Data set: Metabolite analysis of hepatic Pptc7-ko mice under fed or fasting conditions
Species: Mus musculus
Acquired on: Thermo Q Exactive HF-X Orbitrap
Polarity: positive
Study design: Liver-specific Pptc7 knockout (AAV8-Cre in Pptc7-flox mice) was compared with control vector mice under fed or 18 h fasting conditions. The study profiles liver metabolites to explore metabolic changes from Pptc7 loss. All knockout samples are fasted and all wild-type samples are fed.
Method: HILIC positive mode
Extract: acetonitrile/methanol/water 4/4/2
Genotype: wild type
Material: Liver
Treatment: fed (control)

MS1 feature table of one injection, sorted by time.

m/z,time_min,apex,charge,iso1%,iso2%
111.519,6.94,3.1e5,-,-,-
723.513,6.94,3.0e5,-,-,-
239.106,6.94,2.8e5,-,-,-
482.324,6.94,2.5e5,-,-,-
559.151,6.94,2.2e5,-,-,-
244.263,6.95,1.8e6,-,-,-
114.066,6.95,1.4e6,-,-,-
115.123,6.95,1.1e6,-,-,-
120.966,6.95,8.9e5,-,-,-
169.134,6.95,2.8e5,-,-,-
187.054,6.96,4.2e5,-,-,-
371.327,6.96,2.3e5,-,-,-
262.238,6.97,2.1e6,-,-,-
722.509,6.97,1.0e6,-,-,-
332.096,6.97,7.3e5,1,16,-
272.295,6.97,5.8e5,-,-,-
501.230,6.97,3.0e5,-,-,-
174.149,6.97,2.9e5,-,-,-
939.543,6.97,2.4e5,-,-,-
140.068,6.97,2.2e5,-,-,-
918.563,6.97,2.1e5,-,-,-
307.044,6.98,2.2e6,1,11,7
130.159,6.98,1.9e6,-,-,-
343.295,6.98,1.1e6,1,20,-
148.043,6.98,8.8e5,-,-,-
196.181,6.98,8.5e5,1,17,-
931.527,6.98,5.8e5,1,65,-
454.293,6.98,4.3e5,-,-,-
231.170,6.98,3.9e5,-,-,-
462.394,6.98,3.3e5,-,-,-
214.253,6.98,2.9e5,-,-,-
178.072,6.98,2.8e5,-,-,-
138.043,6.98,2.8e5,-,-,-
329.280,6.98,2.3e5,-,-,-
146.019,6.99,2.2e6,-,-,-
102.128,6.99,1.8e6,-,-,-
125.107,6.99,1.2e6,1,13,-
563.265,6.99,9.8e5,1,44,-
651.535,6.99,6.6e5,1,49,-
102.034,6.99,4.0e5,-,-,-
929.504,6.99,3.4e5,1,69,-
165.139,6.99,2.4e5,-,-,-
242.284,6.99,2.3e5,-,-,-
540.535,6.99,2.2e5,-,-,-
256.300,7.00,1.2e6,-,-,-
490.401,7.00,1.1e6,-,-,-
884.546,7.00,6.5e5,-,-,-
860.543,7.00,6.2e5,1,37,-
941.558,7.00,4.3e5,-,-,-
893.698,7.00,3.7e5,-,-,-
907.529,7.00,3.6e5,-,-,-
263.241,7.00,3.5e5,-,-,-
391.331,7.00,3.5e5,-,-,-
824.552,7.00,3.2e5,-,-,-
887.563,7.01,2.9e6,1,57,20
904.590,7.01,2.5e6,1,46,17
860.616,7.01,1.9e6,1,51,-
625.519,7.01,1.2e6,1,47,-
826.534,7.01,9.1e5,-,-,-
885.550,7.01,7.7e5,1,62,-
852.550,7.01,7.4e5,1,63,-
817.050,7.01,4.8e5,2,96,-
842.563,7.01,4.3e5,-,-,-
623.502,7.01,4.1e5,-,-,-
925.517,7.01,3.6e5,-,-,-
902.574,7.01,3.1e5,-,-,-
170.092,7.01,2.6e5,-,-,-
90.055,7.01,2.1e5,-,-,-
862.631,7.02,1.8e6,1,48,-
818.567,7.02,1.3e6,1,55,-
872.558,7.02,9.5e5,1,36,20
848.613,7.02,8.5e5,1,54,-
766.574,7.02,6.8e5,-,-,-
870.542,7.02,5.8e5,1,51,-
790.574,7.02,5.6e5,-,-,-
881.513,7.02,3.7e5,-,-,-
831.068,7.02,3.6e5,-,-,-
200.997,7.02,2.3e5,-,-,-
842.508,7.02,2.3e5,-,-,-
86.097,7.03,2.9e6,-,-,-
838.631,7.03,2.1e6,1,47,-
824.618,7.03,1.0e6,-,-,-
848.555,7.03,9.3e5,1,67,-
818.605,7.03,4.5e5,-,-,-
806.063,7.03,3.3e5,-,-,-
823.603,7.03,3.1e5,-,-,-
600.468,7.03,2.5e5,-,-,-
794.605,7.04,1.2e6,-,-,-
240.102,7.04,6.3e5,-,-,-
827.538,7.04,4.7e5,-,-,-
285.253,7.05,3.8e5,-,-,-
491.403,7.05,3.7e5,-,-,-
767.577,7.05,3.4e5,-,-,-
599.503,7.06,2.1e6,1,52,-
820.524,7.06,2.1e6,-,-,-
792.589,7.06,7.5e5,1,67,-
825.619,7.06,6.7e5,-,-,-
184.073,7.07,1.9e6,-,-,-
795.609,7.07,6.8e5,-,-,-
859.534,7.07,4.9e5,-,-,-
847.541,7.07,4.0e5,-,-,-
821.586,7.08,1.5e6,1,58,-
840.641,7.08,4.3e5,-,-,-
476.301,7.09,4.1e5,-,-,-
805.062,7.11,3.9e5,-,-,-
104.993,7.12,2.9e6,-,-,-
768.553,7.12,1.7e6,1,57,-
797.588,7.12,1.6e6,1,54,-
821.528,7.12,1.1e6,-,-,-
363.300,7.12,7.0e5,-,-,-
601.518,7.12,6.0e5,-,-,-
802.536,7.13,2.7e6,1,42,-
792.553,7.13,2.1e6,1,59,-
794.567,7.13,1.4e6,1,56,-
768.589,7.13,1.2e6,1,40,27
603.532,7.13,6.0e5,-,-,-
800.618,7.14,2.0e6,1,50,-
824.554,7.14,1.1e6,1,45,-
794.061,7.14,6.7e5,-,-,-
776.518,7.14,3.2e5,-,-,-
770.569,7.15,2.4e6,1,56,-
822.538,7.15,1.1e6,-,-,-
747.608,7.15,5.4e5,-,-,-
863.558,7.15,3.9e5,-,-,-
742.538,7.15,3.6e5,-,-,-
575.503,7.16,1.4e6,1,41,-
131.082,7.16,9.2e5,-,-,-
753.482,7.16,6.2e5,-,-,-
746.568,7.17,2.6e6,1,42,14
757.205,7.17,7.1e5,-,-,-
746.606,7.18,1.0e6,-,-,-
752.525,7.18,9.9e5,1,64,-
862.553,7.18,7.8e5,-,-,-
836.547,7.18,6.6e5,1,55,53
766.536,7.18,6.3e5,1,61,-
157.134,7.18,5.0e5,-,-,-
770.062,7.18,4.6e5,-,-,-
718.539,7.18,4.3e5,-,-,-
872.559,7.18,3.5e5,-,-,-
718.575,7.18,3.3e5,-,-,-
729.524,7.18,2.9e5,-,-,-
414.215,7.18,2.9e5,-,-,-
864.568,7.18,2.9e5,-,-,-
291.070,7.19,2.3e6,1,12,-
781.053,7.19,1.2e6,1,75,19
88.113,7.19,1.1e6,-,-,-
720.554,7.19,7.3e5,-,-,-
704.522,7.19,5.6e5,1,55,-
720.590,7.19,4.2e5,-,-,-
769.053,7.19,3.7e5,-,-,-
774.563,7.19,3.3e5,-,-,-
343.296,7.19,3.3e5,-,-,-
74.061,7.19,2.8e5,-,-,-
130.061,7.19,2.4e5,-,-,-
808.076,7.19,2.3e5,-,-,-
362.269,7.19,2.1e5,-,-,-
111.092,7.20,1.7e6,1,9,-
706.537,7.20,1.7e6,1,48,-
665.460,7.20,1.1e6,1,18,-
120.081,7.20,9.9e5,-,-,-
393.286,7.20,8.2e5,-,-,-
415.211,7.20,7.5e5,1,26,-
795.068,7.20,6.6e5,-,-,-
99.081,7.20,3.6e5,-,-,-
770.508,7.20,3.6e5,-,-,-
377.263,7.20,3.1e5,-,-,-
101.108,7.20,2.9e5,-,-,-
839.514,7.20,2.8e5,-,-,-
87.092,7.20,2.6e5,-,-,-
865.528,7.21,2.1e6,1,44,-
98.072,7.21,1.4e6,-,-,-
805.051,7.21,6.8e5,-,-,-
728.521,7.21,4.1e5,-,-,-
162.149,7.21,4.0e5,-,-,-
231.251,7.21,3.2e5,-,-,-
950.506,7.21,3.0e5,-,-,-
685.436,7.22,1.6e6,1,48,12
143.118,7.22,1.2e6,-,-,-
889.528,7.22,8.3e5,1,44,-
764.539,7.22,6.9e5,-,-,-
262.191,7.22,6.4e5,-,-,-
793.054,7.22,5.0e5,-,-,-
893.559,7.22,4.9e5,1,64,-
437.193,7.22,3.7e5,-,-,-
891.544,7.22,3.5e5,1,52,-
166.134,7.22,3.5e5,-,-,-
333.335,7.22,3.4e5,-,-,-
346.331,7.22,3.2e5,-,-,-
726.464,7.22,2.9e5,-,-,-
453.168,7.22,2.8e5,-,-,-
432.238,7.22,2.8e5,-,-,-
360.202,7.22,2.5e5,-,-,-
526.293,7.22,2.5e5,-,-,-
482.324,7.22,2.5e5,-,-,-
138.103,7.22,2.3e5,-,-,-
221.170,7.22,2.2e5,-,-,-
892.695,7.22,2.2e5,1,70,-
913.529,7.23,1.2e6,1,43,26
701.410,7.23,7.2e5,1,44,-
150.091,7.23,5.2e5,-,-,-
230.186,7.23,4.2e5,-,-,-
128.143,7.23,3.4e5,-,-,-
158.118,7.23,3.3e5,-,-,-
917.558,7.23,2.8e5,-,-,-
286.310,7.23,2.7e5,-,-,-
708.512,7.23,2.4e5,-,-,-
202.180,7.23,2.2e5,-,-,-
158.154,7.24,1.9e6,1,10,-
98.072,7.24,1.5e6,-,-,-
148.112,7.24,5.2e5,-,-,-
114.092,7.24,4.8e5,-,-,-
155.118,7.24,4.8e5,-,-,-
234.077,7.24,2.8e5,-,-,-
117.111,7.24,2.7e5,-,-,-
210.160,7.24,2.2e5,-,-,-
124.087,7.25,2.4e6,1,7,-
196.144,7.25,6.0e5,-,-,-
176.128,7.25,2.6e5,-,-,-
448.342,7.26,1.2e6,1,31,-
454.293,7.26,6.8e5,-,-,-
154.097,7.26,4.1e5,-,-,-
398.241,7.26,4.1e5,-,-,-
302.196,7.26,3.1e5,-,-,-
454.389,7.26,3.0e5,1,43,-
127.087,7.26,2.7e5,-,-,-
139.123,7.26,2.6e5,-,-,-
134.096,7.26,2.5e5,-,-,-
230.140,7.26,2.1e5,-,-,-
130.086,7.27,2.0e6,1,10,-
107.967,7.27,1.9e6,-,-,-
165.139,7.27,1.8e6,1,12,-
502.279,7.27,1.3e6,1,32,-
177.139,7.27,1.0e6,-,-,-
137.107,7.27,9.6e5,-,-,-
132.102,7.27,5.7e5,-,-,-
192.944,7.27,5.0e5,-,-,-
446.326,7.27,4.6e5,1,36,-
441.332,7.27,4.2e5,1,37,26
100.113,7.27,3.7e5,-,-,-
169.134,7.27,3.5e5,-,-,-
275.277,7.27,3.5e5,-,-,-
452.374,7.27,2.8e5,-,-,-
290.269,7.27,2.8e5,-,-,-
288.206,7.27,2.5e5,-,-,-
139.915,7.27,2.5e5,-,-,-
330.337,7.27,2.4e5,-,-,-
150.113,7.28,2.1e6,-,-,-
74.097,7.28,1.8e6,-,-,-
111.092,7.28,1.6e6,-,-,-
148.993,7.28,1.2e6,-,-,-
115.087,7.28,8.5e5,-,-,-
194.139,7.28,7.9e5,-,-,-
288.290,7.28,7.8e5,-,-,-
212.118,7.28,4.5e5,-,-,-
197.165,7.28,4.5e5,-,-,-
97.077,7.28,3.7e5,-,-,-
184.144,7.28,3.6e5,-,-,-
85.077,7.28,3.0e5,-,-,-
163.123,7.28,2.9e5,-,-,-
182.165,7.28,2.4e5,-,-,-
211.997,7.28,2.3e5,-,-,-
255.947,7.28,2.1e5,-,-,-
182.129,7.28,2.1e5,-,-,-
428.375,7.29,6.4e5,1,33,-
236.176,7.29,6.0e5,1,20,-
170.129,7.29,5.8e5,-,-,-
267.009,7.29,5.5e5,-,-,-
463.328,7.29,5.4e5,-,-,-
180.150,7.29,5.1e5,-,-,-
151.123,7.29,5.0e5,-,-,-
216.121,7.29,4.1e5,-,-,-
172.094,7.29,4.0e5,-,-,-
134.118,7.29,3.0e5,-,-,-
189.970,7.29,3.0e5,-,-,-
150.095,7.29,2.9e5,-,-,-
534.304,7.29,2.6e5,-,-,-
450.358,7.29,2.4e5,-,-,-
316.321,7.29,2.4e5,-,-,-
277.922,7.29,2.3e5,-,-,-
721.507,7.30,2.4e6,1,53,14
156.113,7.30,2.2e6,1,8,-
144.138,7.30,9.9e5,-,-,-
170.970,7.30,8.1e5,-,-,-
253.239,7.30,6.3e5,1,16,-
110.097,7.30,4.6e5,-,-,-
101.071,7.30,4.5e5,-,-,-
194.165,7.30,4.4e5,-,-,-
473.265,7.30,3.9e5,-,-,-
225.171,7.30,2.9e5,-,-,-
73.077,7.30,2.7e5,-,-,-
526.432,7.30,2.4e5,-,-,-
113.108,7.30,2.3e5,-,-,-
424.342,7.31,1.9e6,1,28,-
160.108,7.31,6.4e5,-,-,-
876.552,7.31,5.9e5,1,83,-
422.326,7.31,4.1e5,-,-,-
94.046,7.31,3.1e5,-,-,-
400.342,7.32,2.2e6,1,27,-
860.616,7.33,2.4e6,1,62,-
862.631,7.33,1.9e6,1,55,-
398.326,7.33,1.7e6,1,26,-
790.574,7.33,5.9e5,1,46,-
884.613,7.33,3.8e5,-,-,-
882.598,7.33,3.3e5,-,-,-
247.004,7.33,2.6e5,-,-,-
234.197,7.33,2.5e5,-,-,-
880.582,7.33,2.4e5,-,-,-
351.002,7.33,2.3e5,-,-,-
872.557,7.34,1.7e6,1,47,27
852.550,7.34,1.6e6,1,49,-
870.542,7.34,1.2e6,1,54,-
848.615,7.34,8.5e5,1,58,-
818.606,7.34,5.1e5,-,-,-
846.595,7.34,3.1e5,-,-,-
838.631,7.35,2.0e6,1,46,-
818.566,7.35,1.8e6,1,53,-
848.555,7.35,1.6e6,1,47,-
824.617,7.35,1.1e6,1,66,-
842.565,7.35,9.6e5,1,59,-
831.067,7.35,8.1e5,1,58,-
766.574,7.35,6.8e5,-,-,-
914.582,7.35,2.3e5,-,-,-
90.055,7.35,2.2e5,-,-,-
83.061,7.36,2.5e6,-,-,-
826.535,7.36,1.5e6,1,66,-
794.605,7.36,1.3e6,1,59,17
910.552,7.36,9.4e5,1,49,-
864.619,7.36,7.8e5,1,57,-
829.053,7.36,7.4e5,1,71,-
792.590,7.36,7.3e5,-,-,-
819.066,7.36,5.1e5,1,61,-
422.762,7.36,5.1e5,2,44,-
102.034,7.36,4.9e5,-,-,-
923.510,7.36,4.5e5,-,-,-
838.554,7.36,2.8e5,-,-,-
816.548,7.37,7.4e5,2,112,-
904.536,7.37,4.7e5,1,59,-
812.202,7.37,4.0e5,-,-,-
792.553,7.39,2.5e6,1,65,-
768.590,7.39,1.3e6,1,48,-
886.553,7.39,9.8e5,1,47,51
806.056,7.39,7.5e5,-,-,-
805.051,7.39,5.7e5,-,-,-
410.762,7.39,5.7e5,-,-,-
880.536,7.39,5.3e5,-,-,-
840.620,7.39,5.0e5,-,-,-
768.553,7.40,2.2e6,-,-,-
800.617,7.40,1.6e6,1,35,-
794.567,7.40,1.6e6,1,51,-
807.064,7.40,6.7e5,1,48,-
818.507,7.40,6.0e5,-,-,-
170.970,7.41,2.3e5,-,-,-
770.568,7.42,2.8e6,1,40,-
824.555,7.42,1.4e6,1,60,-
794.060,7.42,5.3e5,-,-,-
890.582,7.42,4.5e5,-,-,-
791.551,7.42,3.3e5,-,-,-
776.519,7.42,3.0e5,-,-,-
844.654,7.42,2.4e5,-,-,-
793.052,7.42,2.4e5,-,-,-
184.073,7.43,1.5e6,-,-,-
795.068,7.43,5.5e5,2,148,-
742.536,7.43,2.8e5,-,-,-
860.539,7.43,2.7e5,-,-,-
856.537,7.44,1.3e6,1,32,-
398.762,7.44,8.8e5,2,62,-
840.561,7.44,8.4e5,1,65,-
777.541,7.44,6.9e5,-,-,-
875.507,7.44,6.8e5,1,67,-
794.506,7.44,6.3e5,1,65,-
779.050,7.44,4.8e5,-,-,-
753.483,7.44,4.7e5,-,-,-
757.204,7.44,4.7e5,-,-,-
858.547,7.44,4.5e5,-,-,-
771.063,7.44,4.5e5,-,-,-
801.545,7.44,3.3e5,-,-,-
743.541,7.44,2.2e5,-,-,-
121.084,7.44,2.1e5,-,-,-
746.568,7.45,2.5e6,1,41,10
862.554,7.45,2.2e6,1,54,-
781.052,7.45,1.8e6,1,50,24
816.621,7.45,1.6e6,1,66,27
865.527,7.45,1.6e6,1,53,-
769.557,7.45,9.3e5,2,70,-
746.605,7.45,7.2e5,1,55,-
759.918,7.45,5.2e5,-,-,-
881.500,7.45,4.3e5,-,-,-
938.539,7.45,3.3e5,-,-,-
957.512,7.45,2.6e5,-,-,-
944.557,7.45,2.2e5,-,-,-
335.269,7.46,1.9e6,1,19,-
766.534,7.46,8.3e5,1,65,-
770.510,7.46,5.7e5,-,-,-
448.269,7.46,3.4e5,-,-,-
718.538,7.46,3.1e5,-,-,-
718.575,7.46,2.6e5,-,-,-
373.314,7.46,2.6e5,-,-,-
774.563,7.46,2.4e5,-,-,-
129.102,7.47,2.9e6,-,-,-
750.522,7.47,2.4e6,1,46,70
